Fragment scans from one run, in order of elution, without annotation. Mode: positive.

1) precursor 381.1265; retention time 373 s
strong (>30%): 107.047 287.086 181.046
medium (5-30%): 139.036 163.036 275.086 193.046
weak (<5%): 275.117 169.046 95.048 233.076 165.015 79.053

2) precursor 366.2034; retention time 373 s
strong (>30%): 177.088 75.025 137.057 366.203 92.051
medium (5-30%): 230.153 163.072 149.093 257.148 69.069 81.068 285.216 189.088 331.222 109.063 242.151 191.104 121.062

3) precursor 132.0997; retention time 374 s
strong (>30%): 86.095 88.003
medium (5-30%): 89.000 97.008 98.005 69.069
weak (<5%): 115.962 117.957 132.100

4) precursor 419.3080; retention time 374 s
strong (>30%): 149.021 71.084 85.100 57.069
medium (5-30%): 127.146 366.089 130.063 266.021 350.128

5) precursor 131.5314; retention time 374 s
strong (>30%): 86.095 88.003
medium (5-30%): 97.008 69.069 115.962
weak (<5%): 116.970 78.997

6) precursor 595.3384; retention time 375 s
strong (>30%): 180.099
medium (5-30%): 303.165 124.074 305.180 138.089
weak (<5%): 120.079 470.255 345.173 121.086

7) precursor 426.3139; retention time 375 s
strong (>30%): 355.256 373.266
medium (5-30%): 119.083 145.098 159.114 213.160 81.068 107.084 95.084 133.099 131.083 147.114 157.098 199.145 67.053 239.176 227.176 209.129 93.068 337.246 355.212 185.129 79.053 105.068
weak (<5%): 109.099 161.130 135.115 101.058 171.114 55.053 121.099 143.083 245.149 91.053 227.139 215.175

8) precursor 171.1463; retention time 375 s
strong (>30%): 72.043 171.146 89.069
medium (5-30%): 83.084 55.054 100.110
weak (<5%): 111.079

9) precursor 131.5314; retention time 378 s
strong (>30%): 86.095 88.003
medium (5-30%): 97.008 69.069 115.962

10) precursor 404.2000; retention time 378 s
strong (>30%): 105.068 121.063
medium (5-30%): 93.068 69.032 147.063
weak (<5%): 83.048 267.119 91.053 129.052 111.042 387.174 85.027 81.032 79.053 55.054 57.033 119.047

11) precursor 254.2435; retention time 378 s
strong (>30%): 254.243
medium (5-30%): 56.049 55.053 67.053 236.231 221.759 172.217 81.069
weak (<5%): 70.954

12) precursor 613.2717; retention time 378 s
strong (>30%): 462.258 126.020 480.269 498.279 337.246
medium (5-30%): 209.129 319.236 227.139 516.289 208.060 213.160 199.145 159.114 145.099 107.084 105.068 81.069 185.129 95.084 157.098 93.068 119.083 227.175 183.113 147.114 133.099 55.054 143.083 171.113 109.099 131.083 121.099 211.144
weak (<5%): 225.160 241.190 223.144

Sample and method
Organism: Mus musculus
MS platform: Q Exactive
Study: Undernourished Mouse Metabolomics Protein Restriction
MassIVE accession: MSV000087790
